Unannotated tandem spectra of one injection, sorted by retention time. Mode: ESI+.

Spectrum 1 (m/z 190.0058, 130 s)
178.932 | 10 / 173.026 | 6 / 170.972 | 11 / 168.986 | 12 / 158.972 | 8 / 154.969 | 12 / 153.019 | 11 / 152.959 | 10 /
147.092 | 14 / 141.004 | 17 / 138.997 | 12 / 136.953 | 9 / 133.991 | 13 / 129.961 | 7 / 116.994 | 10 / 116.973 | 11 /
112.999 | 14 / 110.058 | 12 / 104.968 | 16 / 102.968 | 8 / 102.950 | 20 / 86.014 | 5 / 84.967 | 100

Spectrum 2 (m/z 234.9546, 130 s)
234.955 | 100 / 216.953 | 10 / 213.927 | 6 / 206.949 | 5 / 205.006 | 7 / 204.948 | 20 / 201.968 | 5 / 198.930 | 10 /
193.946 | 6 / 189.044 | 8 / 188.940 | 6 / 180.981 | 5 / 172.950 | 5 / 169.935 | 9 / 167.933 | 8 / 163.059 | 5 /
161.976 | 5 / 155.008 | 6 / 152.961 | 8 / 144.989 | 5 / 143.040 | 5 / 130.069 | 5 / 117.002 | 8 / 109.108 | 6 /
90.958 | 13 / 84.968 | 10 / 84.084 | 5 / 75.953 | 7

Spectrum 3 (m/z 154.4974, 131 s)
152.960 | 4 / 151.991 | 6 / 150.978 | 8 / 149.019 | 7 / 142.989 | 100 / 141.060 | 4 / 137.983 | 5 / 136.030 | 7 /
133.984 | 37 / 132.985 | 6 / 130.024 | 6 / 127.042 | 5 / 118.926 | 3 / 117.916 | 5 / 113.010 | 10 / 111.999 | 3 /
107.954 | 5 / 106.855 | 3 / 104.002 | 15 / 98.001 | 5 / 96.997 | 6 / 76.934 | 5

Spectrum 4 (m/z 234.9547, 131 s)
234.953 | 100 / 216.942 | 6 / 216.927 | 5 / 214.924 | 5 / 213.923 | 7 / 207.005 | 5 / 204.953 | 15 / 203.937 | 10 /
192.973 | 6 / 190.933 | 5 / 186.939 | 17 / 186.085 | 5 / 185.942 | 5 / 183.025 | 4 / 169.934 | 7 / 168.927 | 8 /
168.896 | 4 / 163.016 | 6 / 157.006 | 7 / 156.985 | 6 / 152.964 | 7 / 151.105 | 6 / 131.986 | 8 / 116.011 | 5 /
104.966 | 4 / 85.039 | 8 / 84.966 | 15 / 76.901 | 6

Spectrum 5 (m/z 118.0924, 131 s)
118.091 | 17 / 115.015 | 5 / 113.007 | 13 / 105.000 | 6 / 104.002 | 100 / 100.079 | 6 / 97.001 | 24 / 94.997 | 31 /
80.949 | 4 / 78.993 | 10

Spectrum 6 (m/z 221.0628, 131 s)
221.063 | 42 / 200.948 | 8 / 198.963 | 13 / 192.024 | 14 / 187.096 | 13 / 186.092 | 62 / 185.090 | 46 / 184.026 | 9 /
177.058 | 10 / 170.982 | 11 / 170.948 | 17 / 163.089 | 8 / 150.989 | 8 / 142.088 | 9 / 131.982 | 16 / 124.999 | 10 /
119.012 | 8 / 116.039 | 9 / 108.075 | 100 / 107.064 | 34 / 96.061 | 10 / 84.967 | 54 / 84.087 | 8 / 82.071 | 10 /
80.057 | 8 / 79.061 | 7 / 79.034 | 8 / 74.981 | 9

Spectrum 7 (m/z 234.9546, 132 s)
234.957 | 100 / 221.925 | 10 / 216.941 | 23 / 213.930 | 13 / 209.963 | 13 / 204.947 | 25 / 203.947 | 13 / 202.983 | 12 /
198.931 | 12 / 198.920 | 12 / 191.106 | 9 / 183.913 | 9 / 180.922 | 8 / 178.979 | 8 / 175.932 | 9 / 174.985 | 15 /
169.938 | 25 / 168.930 | 22 / 156.993 | 8 / 154.954 | 9 / 154.017 | 12 / 152.959 | 11 / 151.931 | 11 / 137.021 | 9 /
135.950 | 8 / 110.980 | 8 / 84.967 | 17 / 83.094 | 12

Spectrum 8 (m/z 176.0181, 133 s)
170.973 | 18 / 160.051 | 21 / 158.967 | 28 / 156.968 | 45 / 152.995 | 17 / 152.962 | 46 / 151.078 | 19 / 148.997 | 17 /
146.067 | 32 / 135.950 | 28 / 125.009 | 24 / 121.997 | 21 / 120.992 | 18 / 119.008 | 16 / 116.965 | 19 / 116.928 | 18 /
115.011 | 18 / 106.998 | 48 / 106.928 | 18 / 102.976 | 73 / 102.023 | 22 / 97.017 | 71 / 95.015 | 59 / 89.001 | 17 /
86.012 | 36 / 84.967 | 100 / 79.009 | 47 / 77.033 | 22

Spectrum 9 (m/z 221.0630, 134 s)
221.061 | 49 / 202.976 | 7 / 187.103 | 15 / 186.944 | 7 / 186.094 | 97 / 185.087 | 47 / 183.964 | 8 / 178.909 | 7 /
175.004 | 10 / 174.984 | 8 / 170.968 | 18 / 169.070 | 15 / 149.053 | 8 / 148.030 | 7 / 131.985 | 7 / 131.012 | 8 /
125.117 | 9 / 110.078 | 6 / 109.076 | 6 / 108.074 | 100 / 107.067 | 40 / 101.004 | 6 / 87.051 | 6 / 86.963 | 7 /
84.970 | 7 / 81.065 | 27 / 79.036 | 9 / 79.005 | 6

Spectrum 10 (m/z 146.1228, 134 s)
146.121 | 3 / 143.987 | 5 / 142.991 | 21 / 138.185 | 4 / 134.983 | 6 / 134.059 | 5 / 133.984 | 17 / 128.056 | 3 /
124.983 | 4 / 119.074 | 3 / 117.940 | 3 / 116.938 | 3 / 115.975 | 4 / 114.960 | 4 / 104.001 | 5 / 102.028 | 3 /
100.116 | 3 / 97.974 | 4 / 97.000 | 3 / 94.999 | 6 / 92.015 | 5 / 87.109 | 8 / 86.103 | 100 / 86.056 | 3 /
85.977 | 3 / 84.966 | 6 / 84.085 | 6 / 79.002 | 7

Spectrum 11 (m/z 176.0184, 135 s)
171.006 | 21 / 167.027 | 28 / 158.982 | 29 / 156.967 | 60 / 153.957 | 18 / 149.000 | 18 / 142.076 | 23 / 140.961 | 29 /
138.954 | 20 / 132.970 | 17 / 125.006 | 44 / 116.932 | 18 / 114.980 | 21 / 102.975 | 23 / 100.996 | 37 / 100.031 | 24 /
98.018 | 22 / 97.999 | 15 / 97.000 | 18 / 95.015 | 21 / 90.957 | 44 / 87.963 | 25 / 87.018 | 35 / 86.008 | 28 /
84.966 | 27 / 84.953 | 18 / 79.004 | 100 / 74.940 | 24

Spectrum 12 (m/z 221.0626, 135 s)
221.063 | 55 / 208.945 | 6 / 202.006 | 6 / 199.952 | 9 / 187.093 | 23 / 186.095 | 100 / 186.067 | 13 / 185.089 | 65 /
185.063 | 9 / 184.984 | 6 / 176.984 | 10 / 163.957 | 6 / 156.977 | 6 / 155.052 | 7 / 133.040 | 7 / 132.961 | 7 /
131.979 | 11 / 130.102 | 7 / 113.968 | 6 / 108.076 | 77 / 107.904 | 7 / 107.066 | 33 / 92.056 | 11 / 91.063 | 7 /
90.953 | 9 / 86.042 | 6 / 84.967 | 6 / 79.037 | 10

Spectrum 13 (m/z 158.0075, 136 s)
154.973 | 6 / 152.996 | 6 / 144.987 | 8 / 142.989 | 21 / 137.035 | 6 / 134.996 | 6 / 133.984 | 19 / 130.073 | 7 /
125.007 | 61 / 123.964 | 8 / 122.018 | 5 / 118.950 | 5 / 117.940 | 7 / 117.019 | 5 / 116.984 | 5 / 115.982 | 16 /
115.001 | 6 / 113.006 | 6 / 110.078 | 6 / 108.964 | 8 / 106.997 | 13 / 100.949 | 16 / 97.014 | 100 / 92.956 | 7 /
90.956 | 14 / 79.004 | 41 / 76.057 | 6 / 74.938 | 7

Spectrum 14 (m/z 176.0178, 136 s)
168.968 | 26 / 158.970 | 26 / 156.981 | 33 / 151.076 | 58 / 150.981 | 30 / 146.967 | 23 / 142.072 | 32 / 140.963 | 15 /
138.966 | 15 / 135.978 | 28 / 133.081 | 19 / 130.983 | 17 / 130.017 | 23 / 125.008 | 18 / 120.962 | 34 / 119.008 | 17 /
111.975 | 18 / 108.920 | 25 / 107.006 | 30 / 102.980 | 20 / 98.028 | 23 / 97.016 | 41 / 95.016 | 35 / 90.954 | 17 /
88.021 | 17 / 86.010 | 26 / 84.967 | 36 / 79.006 | 100

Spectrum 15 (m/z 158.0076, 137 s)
152.955 | 10 / 151.997 | 8 / 145.068 | 5 / 144.002 | 6 / 142.991 | 40 / 139.980 | 12 / 137.058 | 5 / 135.948 | 6 /
134.995 | 8 / 133.985 | 35 / 131.971 | 7 / 125.010 | 21 / 124.986 | 14 / 116.987 | 7 / 115.955 | 9 / 111.032 | 6 /
108.962 | 12 / 107.000 | 15 / 104.056 | 9 / 101.066 | 6 / 97.014 | 100 / 91.007 | 6 / 90.954 | 7 / 89.944 | 8 /
89.045 | 6 / 85.037 | 7 / 81.024 | 12 / 79.004 | 38

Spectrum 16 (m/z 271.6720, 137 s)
248.125 | 9 / 240.927 | 9 / 218.151 | 13 / 207.066 | 8 / 207.037 | 10 / 205.053 | 10 / 200.119 | 10 / 169.065 | 8 /
153.072 | 8 / 153.047 | 8 / 152.044 | 8 / 143.022 | 9 / 132.072 | 11 / 130.093 | 13 / 129.108 | 24 / 127.098 | 10 /
124.099 | 11 / 120.086 | 16 / 116.008 | 14 / 111.061 | 9 / 110.076 | 34 / 103.062 | 11 / 95.065 | 11 / 91.064 | 8 /
86.105 | 39 / 85.092 | 21 / 84.088 | 100 / 84.053 | 26

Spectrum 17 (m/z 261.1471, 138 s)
237.139 | 8 / 234.945 | 11 / 198.114 | 17 / 175.126 | 7 / 147.115 | 8 / 141.074 | 7 / 130.093 | 13 / 129.108 | 20 /
129.073 | 7 / 124.010 | 8 / 123.098 | 9 / 120.087 | 41 / 118.069 | 11 / 116.077 | 8 / 115.092 | 10 / 112.095 | 10 /
110.078 | 34 / 98.068 | 10 / 95.066 | 11 / 93.051 | 13 / 88.047 | 12 / 86.104 | 79 / 85.090 | 17 / 85.045 | 7 /
84.088 | 100 / 84.052 | 96 / 83.068 | 18 / 82.071 | 8

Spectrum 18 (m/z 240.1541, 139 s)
213.137 | 9 / 207.134 | 8 / 195.122 | 11 / 173.024 | 9 / 170.066 | 8 / 166.061 | 9 / 162.103 | 18 / 154.027 | 8 /
148.045 | 9 / 143.123 | 10 / 140.076 | 10 / 137.044 | 12 / 130.096 | 20 / 130.071 | 12 / 129.105 | 12 / 120.086 | 22 /
112.081 | 13 / 110.077 | 100 / 108.073 | 7 / 102.097 | 24 / 98.034 | 7 / 97.084 | 10 / 96.055 | 8 / 95.067 | 17 /
86.102 | 20 / 84.088 | 39 / 83.069 | 22 / 81.078 | 14

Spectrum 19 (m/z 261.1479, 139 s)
254.955 | 6 / 253.164 | 6 / 234.144 | 5 / 213.060 | 6 / 205.055 | 6 / 198.123 | 10 / 197.135 | 6 / 188.077 | 5 /
176.085 | 6 / 171.070 | 6 / 159.107 | 10 / 155.082 | 9 / 146.095 | 5 / 146.061 | 7 / 129.108 | 15 / 122.077 | 7 /
121.975 | 5 / 120.085 | 14 / 120.062 | 5 / 110.077 | 36 / 105.052 | 6 / 103.059 | 9 / 95.070 | 6 / 86.103 | 41 /
85.057 | 8 / 84.088 | 50 / 84.051 | 100 / 83.067 | 7

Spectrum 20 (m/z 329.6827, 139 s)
293.163 | 5 / 254.165 | 8 / 223.126 | 5 / 217.122 | 15 / 213.126 | 7 / 195.115 | 5 / 157.112 | 5 / 149.063 | 5 /
143.125 | 6 / 136.080 | 10 / 130.055 | 7 / 129.108 | 32 / 129.070 | 6 / 120.087 | 8 / 115.092 | 9 / 112.093 | 7 /
111.098 | 7 / 110.078 | 39 / 102.063 | 5 / 98.068 | 8 / 93.051 | 9 / 87.106 | 6 / 87.064 | 7 / 86.104 | 67 /
84.088 | 100 / 84.052 | 45 / 83.067 | 5 / 82.074 | 5

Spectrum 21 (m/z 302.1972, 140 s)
302.198 | 13 / 221.059 | 12 / 219.055 | 7 / 187.114 | 15 / 186.091 | 12 / 185.088 | 8 / 183.113 | 8 / 136.070 | 17 /
130.092 | 9 / 130.061 | 6 / 129.108 | 18 / 123.123 | 12 / 120.086 | 21 / 116.077 | 7 / 110.076 | 31 / 108.075 | 8 /
102.097 | 53 / 102.060 | 6 / 95.072 | 11 / 91.060 | 7 / 88.048 | 7 / 86.103 | 34 / 85.087 | 7 / 84.088 | 100 /
84.052 | 33 / 83.067 | 9 / 82.074 | 6 / 81.076 | 25

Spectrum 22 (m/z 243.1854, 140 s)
195.119 | 6 / 167.122 | 4 / 166.953 | 4 / 164.115 | 5 / 146.022 | 7 / 141.108 | 6 / 130.082 | 7 / 129.109 | 8 /
128.113 | 7 / 124.129 | 5 / 123.120 | 16 / 116.076 | 7 / 113.113 | 5 / 110.079 | 13 / 105.048 | 4 / 102.097 | 100 /
95.091 | 5 / 95.056 | 5 / 86.105 | 31 / 85.092 | 9 / 85.071 | 7 / 85.038 | 4 / 84.088 | 73 / 84.051 | 5 /
83.071 | 5 / 82.072 | 6 / 81.078 | 44 / 79.062 | 5

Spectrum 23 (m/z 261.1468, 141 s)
235.125 | 4 / 198.120 | 8 / 188.077 | 6 / 159.094 | 8 / 153.069 | 4 / 146.065 | 9 / 144.087 | 7 / 142.071 | 6 /
132.086 | 4 / 130.090 | 6 / 130.057 | 5 / 129.109 | 10 / 120.085 | 16 / 120.053 | 5 / 118.071 | 8 / 112.093 | 6 /
110.076 | 7 / 103.062 | 9 / 103.047 | 4 / 97.091 | 4 / 95.066 | 5 / 91.062 | 4 / 87.108 | 7 / 86.104 | 57 /
85.052 | 7 / 84.090 | 41 / 84.052 | 100 / 83.067 | 4

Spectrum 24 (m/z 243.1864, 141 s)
235.127 | 5 / 208.771 | 6 / 198.216 | 7 / 160.067 | 7 / 140.112 | 5 / 130.101 | 5 / 129.106 | 6 / 128.113 | 7 /
125.073 | 4 / 124.130 | 4 / 123.122 | 27 / 114.061 | 4 / 113.072 | 5 / 110.076 | 24 / 102.098 | 100 / 100.082 | 5 /
99.049 | 6 / 94.071 | 5 / 90.955 | 4 / 88.045 | 5 / 86.104 | 26 / 85.087 | 7 / 85.036 | 24 / 84.087 | 62 /
83.068 | 4 / 82.073 | 7 / 81.077 | 30 / 79.061 | 4

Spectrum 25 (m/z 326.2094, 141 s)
255.148 | 6 / 240.137 | 5 / 229.016 | 5 / 213.130 | 32 / 183.155 | 5 / 179.123 | 5 / 147.117 | 7 / 142.073 | 8 /
140.090 | 5 / 136.103 | 5 / 130.113 | 5 / 130.090 | 12 / 129.109 | 24 / 128.097 | 5 / 127.089 | 9 / 120.085 | 40 /
119.056 | 6 / 116.075 | 19 / 111.097 | 5 / 110.078 | 40 / 103.059 | 8 / 98.066 | 8 / 96.088 | 7 / 86.104 | 55 /
85.090 | 15 / 84.088 | 100 / 84.051 | 32 / 83.067 | 13

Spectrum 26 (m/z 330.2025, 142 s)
330.206 | 15 / 242.091 | 6 / 229.158 | 31 / 223.090 | 6 / 217.124 | 17 / 199.048 | 7 / 197.134 | 7 / 194.098 | 6 /
185.170 | 6 / 178.102 | 7 / 165.081 | 9 / 153.112 | 6 / 144.068 | 5 / 143.125 | 5 / 132.084 | 5 / 127.094 | 8 /
120.086 | 17 / 115.093 | 9 / 112.094 | 6 / 110.077 | 37 / 110.030 | 6 / 98.029 | 7 / 91.061 | 10 / 88.046 | 7 /
86.103 | 46 / 84.088 | 100 / 84.051 | 29 / 83.068 | 9

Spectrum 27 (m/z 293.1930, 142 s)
218.076 | 10 / 212.147 | 8 / 203.121 | 10 / 202.113 | 15 / 177.034 | 9 / 166.091 | 9 / 147.116 | 15 / 145.051 | 27 /
135.054 | 8 / 129.107 | 32 / 127.089 | 11 / 123.125 | 20 / 120.088 | 70 / 110.076 | 52 / 103.061 | 39 / 102.097 | 25 /
101.119 | 10 / 101.027 | 17 / 99.051 | 34 / 93.050 | 21 / 91.060 | 12 / 88.046 | 15 / 86.102 | 41 / 85.088 | 11 /
84.088 | 100 / 84.051 | 84 / 83.068 | 12 / 79.063 | 27

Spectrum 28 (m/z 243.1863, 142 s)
218.072 | 5 / 213.122 | 5 / 197.943 | 6 / 190.966 | 6 / 187.100 | 8 / 165.125 | 5 / 137.087 | 7 / 123.121 | 14 /
121.107 | 5 / 120.084 | 8 / 115.091 | 8 / 111.080 | 21 / 110.077 | 21 / 107.068 | 6 / 103.057 | 5 / 102.096 | 30 /
95.085 | 5 / 93.080 | 8 / 93.051 | 9 / 91.056 | 8 / 88.045 | 5 / 86.102 | 15 / 85.090 | 8 / 85.075 | 9 /
85.035 | 100 / 84.088 | 47 / 83.066 | 6 / 81.077 | 16

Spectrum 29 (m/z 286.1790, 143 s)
214.104 | 12 / 207.128 | 8 / 186.112 | 9 / 184.095 | 8 / 183.099 | 12 / 181.136 | 7 / 173.129 | 8 / 171.085 | 9 /
159.097 | 22 / 158.120 | 10 / 158.092 | 9 / 158.017 | 9 / 130.089 | 16 / 127.091 | 22 / 126.085 | 8 / 120.086 | 45 /
110.077 | 78 / 107.056 | 9 / 103.064 | 11 / 98.067 | 17 / 95.063 | 10 / 89.949 | 7 / 88.045 | 12 / 86.104 | 61 /
84.089 | 100 / 84.049 | 15 / 83.068 | 11 / 81.051 | 8

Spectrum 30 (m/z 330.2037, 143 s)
328.222 | 7 / 229.156 | 15 / 217.123 | 11 / 215.149 | 7 / 201.125 | 9 / 183.150 | 9 / 183.117 | 7 / 171.049 | 8 /
158.129 | 7 / 152.077 | 8 / 150.109 | 6 / 141.111 | 7 / 140.087 | 7 / 130.089 | 9 / 129.110 | 22 / 127.092 | 8 /
120.086 | 36 / 119.055 | 6 / 116.076 | 7 / 112.091 | 19 / 110.077 | 25 / 103.062 | 8 / 99.101 | 7 / 98.069 | 9 /
86.104 | 75 / 85.091 | 6 / 84.087 | 100 / 84.053 | 8

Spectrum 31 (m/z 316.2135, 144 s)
316.216 | 24 / 223.155 | 2 / 157.112 | 2 / 130.070 | 4 / 129.107 | 6 / 128.113 | 14 / 124.125 | 3 / 123.123 | 25 /
120.086 | 11 / 119.055 | 2 / 115.046 | 12 / 114.100 | 2 / 113.100 | 2 / 112.091 | 3 / 110.078 | 11 / 102.098 | 100 /
95.093 | 10 / 95.066 | 3 / 93.076 | 3 / 93.053 | 4 / 87.052 | 5 / 86.104 | 15 / 85.043 | 2 / 84.087 | 51 /
84.052 | 3 / 83.066 | 2 / 81.077 | 57 / 79.058 | 3

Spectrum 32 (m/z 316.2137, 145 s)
316.217 | 16 / 154.951 | 2 / 152.062 | 2 / 136.084 | 4 / 130.071 | 4 / 129.107 | 10 / 128.113 | 7 / 124.126 | 3 /
123.123 | 19 / 121.090 | 2 / 120.087 | 15 / 115.046 | 9 / 110.079 | 5 / 103.101 | 4 / 103.062 | 3 / 102.097 | 100 /
95.092 | 8 / 91.060 | 3 / 87.085 | 2 / 87.050 | 5 / 86.104 | 17 / 86.064 | 3 / 85.035 | 3 / 84.088 | 48 /
84.052 | 7 / 82.062 | 3 / 81.077 | 39 / 79.061 | 6

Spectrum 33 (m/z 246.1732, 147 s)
246.173 | 29 / 232.096 | 5 / 198.114 | 5 / 190.095 | 4 / 189.020 | 5 / 187.100 | 9 / 175.125 | 4 / 175.050 | 4 /
172.106 | 4 / 168.080 | 4 / 166.072 | 5 / 147.002 | 4 / 146.097 | 4 / 144.109 | 8 / 140.014 | 4 / 120.091 | 3 /
120.072 | 5 / 116.053 | 4 / 110.076 | 6 / 105.077 | 9 / 87.062 | 4 / 86.102 | 12 / 86.064 | 4 / 86.040 | 8 /
85.072 | 5 / 85.035 | 100 / 84.086 | 9 / 84.052 | 5

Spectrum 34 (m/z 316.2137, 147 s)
306.695 | 7 / 241.080 | 6 / 211.040 | 6 / 201.130 | 7 / 182.031 | 6 / 157.096 | 6 / 145.055 | 11 / 136.084 | 7 /
132.099 | 8 / 130.071 | 7 / 129.106 | 14 / 124.085 | 7 / 123.124 | 14 / 120.086 | 28 / 115.065 | 8 / 115.047 | 16 /
110.076 | 20 / 107.988 | 6 / 103.061 | 14 / 102.097 | 100 / 95.092 | 9 / 95.064 | 6 / 87.047 | 7 / 86.104 | 40 /
85.094 | 7 / 84.087 | 57 / 82.075 | 7 / 81.077 | 30

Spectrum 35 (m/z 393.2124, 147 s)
393.212 | 100 / 304.163 | 7 / 298.203 | 6 / 190.042 | 8 / 182.069 | 6 / 177.082 | 11 / 170.062 | 8 / 159.118 | 10 /
141.110 | 7 / 136.082 | 15 / 130.102 | 7 / 129.108 | 31 / 127.051 | 6 / 124.089 | 7 / 121.091 | 16 / 120.086 | 38 /
119.055 | 8 / 116.075 | 5 / 112.098 | 9 / 110.078 | 47 / 98.066 | 6 / 91.060 | 7 / 87.061 | 7 / 86.103 | 40 /
85.037 | 7 / 84.087 | 45 / 84.053 | 26 / 83.066 | 7

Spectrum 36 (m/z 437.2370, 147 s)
437.238 | 100 / 324.159 | 6 / 254.161 | 4 / 201.129 | 4 / 185.101 | 5 / 141.106 | 6 / 137.074 | 6 / 136.080 | 8 /
133.091 | 4 / 132.087 | 8 / 129.108 | 14 / 127.095 | 8 / 126.063 | 5 / 125.077 | 5 / 120.087 | 29 / 119.056 | 10 /
116.076 | 4 / 115.093 | 7 / 113.101 | 6 / 110.077 | 21 / 104.060 | 5 / 103.062 | 6 / 98.069 | 4 / 91.059 | 7 /
88.046 | 11 / 86.104 | 42 / 84.088 | 73 / 84.051 | 28

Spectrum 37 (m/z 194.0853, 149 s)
194.083 | 6 / 192.097 | 3 / 170.918 | 7 / 170.042 | 5 / 167.002 | 4 / 151.092 | 6 / 150.093 | 4 / 147.071 | 28 /
146.052 | 6 / 145.042 | 5 / 135.003 | 3 / 128.037 | 4 / 122.995 | 8 / 115.062 | 6 / 107.053 | 5 / 105.076 | 6 /
92.064 | 17 / 91.060 | 100 / 89.057 | 7 / 76.047 | 10

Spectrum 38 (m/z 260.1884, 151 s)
247.025 | 7 / 236.954 | 11 / 227.111 | 8 / 207.970 | 11 / 192.012 | 10 / 188.931 | 7 / 186.137 | 8 / 178.041 | 8 /
176.027 | 9 / 174.040 | 7 / 155.033 | 9 / 150.070 | 6 / 144.108 | 12 / 144.073 | 10 / 141.074 | 6 / 132.086 | 10 /
129.085 | 10 / 125.009 | 7 / 120.084 | 11 / 117.064 | 11 / 116.012 | 11 / 101.069 | 16 / 98.986 | 11 / 86.041 | 9 /
85.035 | 100 / 84.087 | 19 / 81.061 | 11 / 74.982 | 15

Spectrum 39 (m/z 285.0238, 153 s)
285.022 | 11 / 273.095 | 2 / 241.046 | 3 / 233.029 | 2 / 215.127 | 4 / 159.088 | 3 / 158.014 | 3 / 156.017 | 35 /
141.075 | 3 / 130.021 | 6 / 120.018 | 2 / 111.070 | 3 / 110.066 | 14 / 108.051 | 100 / 93.042 | 2 / 92.057 | 82 /
81.080 | 3 / 80.056 | 8 / 79.063 | 3

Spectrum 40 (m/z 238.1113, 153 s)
203.947 | 20 / 195.054 | 6 / 192.098 | 12 / 183.915 | 8 / 177.010 | 9 / 174.903 | 8 / 169.942 | 20 / 155.077 | 7 /
121.092 | 6 / 120.085 | 100 / 105.055 | 13 / 104.066 | 8 / 103.062 | 8 / 97.008 | 5 / 93.076 | 9 / 91.045 | 12

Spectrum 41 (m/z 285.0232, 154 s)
285.022 | 8 / 184.078 | 2 / 157.020 | 2 / 156.016 | 24 / 132.019 | 3 / 130.021 | 12 / 120.062 | 3 / 119.095 | 2 /
110.066 | 21 / 109.054 | 5 / 108.050 | 76 / 93.060 | 6 / 92.057 | 100 / 85.037 | 3 / 80.057 | 10

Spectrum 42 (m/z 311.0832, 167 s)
311.084 | 44 / 246.108 | 7 / 245.108 | 13 / 230.084 | 4 / 173.063 | 11 / 157.081 | 6 / 157.015 | 4 / 156.081 | 59 /
156.016 | 21 / 155.074 | 15 / 154.068 | 15 / 141.059 | 7 / 140.015 | 3 / 138.027 | 3 / 127.059 | 4 / 126.072 | 4 /
125.061 | 5 / 124.032 | 5 / 120.059 | 7 / 110.068 | 13 / 110.042 | 7 / 108.052 | 37 / 108.030 | 4 / 99.068 | 5 /
93.060 | 4 / 92.056 | 100 / 82.034 | 5 / 80.058 | 14

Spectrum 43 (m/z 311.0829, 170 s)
311.081 | 47 / 287.101 | 6 / 283.949 | 8 / 256.908 | 7 / 250.120 | 8 / 245.110 | 10 / 243.058 | 6 / 218.024 | 12 /
189.133 | 6 / 173.063 | 60 / 160.093 | 9 / 157.080 | 5 / 156.081 | 80 / 156.016 | 35 / 155.073 | 10 / 154.064 | 25 /
141.059 | 12 / 129.074 | 7 / 124.050 | 9 / 118.063 | 7 / 113.064 | 14 / 111.075 | 8 / 110.066 | 6 / 108.050 | 100 /
94.071 | 7 / 92.057 | 60 / 85.033 | 6 / 80.056 | 16

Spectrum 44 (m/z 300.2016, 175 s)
282.278 | 10 / 275.062 | 10 / 271.132 | 8 / 236.996 | 9 / 223.168 | 10 / 182.065 | 11 / 164.156 | 17 / 163.151 | 16 /
163.120 | 14 / 139.079 | 9 / 136.937 | 14 / 136.118 | 12 / 135.086 | 17 / 127.027 | 11 / 121.105 | 29 / 119.053 | 9 /
115.084 | 8 / 109.072 | 10 / 105.074 | 32 / 105.053 | 8 / 95.057 | 14 / 93.078 | 100 / 91.063 | 27 / 83.054 | 15 /
81.077 | 12 / 80.071 | 8 / 80.041 | 8 / 79.062 | 44

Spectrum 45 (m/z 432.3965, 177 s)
432.395 | 100 / 416.374 | 19 / 415.370 | 33 / 408.863 | 11 / 358.310 | 11 / 345.298 | 22 / 344.296 | 63 / 302.829 | 10 /
253.118 | 9 / 250.186 | 10 / 247.072 | 10 / 227.051 | 11 / 224.157 | 9 / 149.013 | 10 / 143.084 | 11 / 123.069 | 9 /
120.088 | 15 / 119.092 | 27 / 107.090 | 12 / 105.053 | 14 / 98.100 | 10 / 95.091 | 19 / 95.075 | 10 / 91.060 | 31 /
84.089 | 85 / 81.078 | 21 / 80.057 | 10 / 79.062 | 51

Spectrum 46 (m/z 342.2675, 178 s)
342.268 | 26 / 321.928 | 9 / 316.057 | 5 / 283.118 | 8 / 265.080 | 12 / 264.925 | 8 / 262.905 | 9 / 258.905 | 18 /
240.240 | 25 / 229.043 | 14 / 218.966 | 7 / 216.044 | 14 / 202.954 | 32 / 172.973 | 9 / 161.136 | 9 / 155.015 | 11 /
138.990 | 9 / 130.107 | 10 / 127.042 | 14 / 121.108 | 21 / 111.088 | 9 / 108.094 | 10 / 97.074 | 17 / 86.040 | 23 /
85.035 | 100 / 84.089 | 12 / 82.034 | 9

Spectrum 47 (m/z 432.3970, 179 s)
432.396 | 79 / 416.371 | 17 / 413.137 | 15 / 380.891 | 11 / 358.325 | 15 / 349.177 | 11 / 347.315 | 14 / 345.304 | 18 /
344.273 | 14 / 330.152 | 15 / 308.151 | 13 / 306.882 | 15 / 266.130 | 14 / 255.935 | 14 / 252.848 | 18 / 250.919 | 14 /
244.849 | 15 / 242.144 | 13 / 240.920 | 17 / 234.984 | 15 / 155.041 | 13 / 117.075 | 24 / 112.117 | 41 / 112.086 | 11 /
105.073 | 28 / 93.074 | 16 / 84.087 | 100 / 81.079 | 14

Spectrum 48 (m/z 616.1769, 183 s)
616.176 | 84 / 614.187 | 5 / 612.867 | 2 / 567.307 | 2 / 559.166 | 7 / 558.167 | 29 / 557.164 | 99 / 557.070 | 3 /
556.172 | 5 / 555.172 | 8 / 511.410 | 2 / 500.157 | 5 / 499.155 | 36 / 498.151 | 100 / 497.145 | 31 / 497.063 | 2 /
497.019 | 2 / 496.159 | 10 / 495.154 | 3 / 485.142 | 4 / 484.130 | 9 / 483.134 | 17 / 482.119 | 5 / 471.126 | 4 /
469.111 | 2 / 468.099 | 6 / 86.103 | 3 / 79.064 | 2

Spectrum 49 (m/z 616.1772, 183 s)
616.177 | 67 / 614.185 | 6 / 559.172 | 5 / 558.165 | 26 / 558.120 | 3 / 557.166 | 70 / 556.175 | 2 / 555.161 | 6 /
500.155 | 5 / 499.157 | 28 / 498.151 | 100 / 498.071 | 3 / 497.146 | 39 / 496.153 | 8 / 495.144 | 2 / 484.133 | 5 /
483.126 | 14 / 482.119 | 3 / 469.106 | 2 / 468.123 | 3

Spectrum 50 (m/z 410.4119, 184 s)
410.408 | 100 / 394.399 | 11 / 393.389 | 21 / 374.348 | 6 / 368.884 | 5 / 354.358 | 6 / 339.345 | 6 / 337.330 | 17 /
336.325 | 36 / 322.314 | 41 / 322.282 | 6 / 321.334 | 7 / 317.883 | 6 / 303.884 | 5 / 292.902 | 7 / 232.975 | 6 /
226.256 | 5 / 157.950 | 6 / 147.117 | 11 / 123.129 | 10 / 123.003 | 7 / 113.006 | 6 / 112.118 | 37 / 85.092 | 5 /
85.034 | 29 / 84.088 | 62 / 83.092 | 10 / 79.063 | 14

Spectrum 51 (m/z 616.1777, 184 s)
616.177 | 65 / 614.185 | 5 / 559.166 | 5 / 558.167 | 23 / 557.164 | 65 / 556.161 | 2 / 555.169 | 4 / 500.159 | 7 /
499.155 | 29 / 498.151 | 100 / 497.144 | 33 / 496.151 | 7 / 495.150 | 2 / 484.130 | 4 / 483.128 | 11 / 482.120 | 3

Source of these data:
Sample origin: Mus musculus
Mass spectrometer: impact
Time: 8 weeks post-infection
Extract: aqueous (50% methanol)
Treatment: Leishmania major infection
Material: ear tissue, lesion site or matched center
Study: Leishmania major ear infection Apr 2017
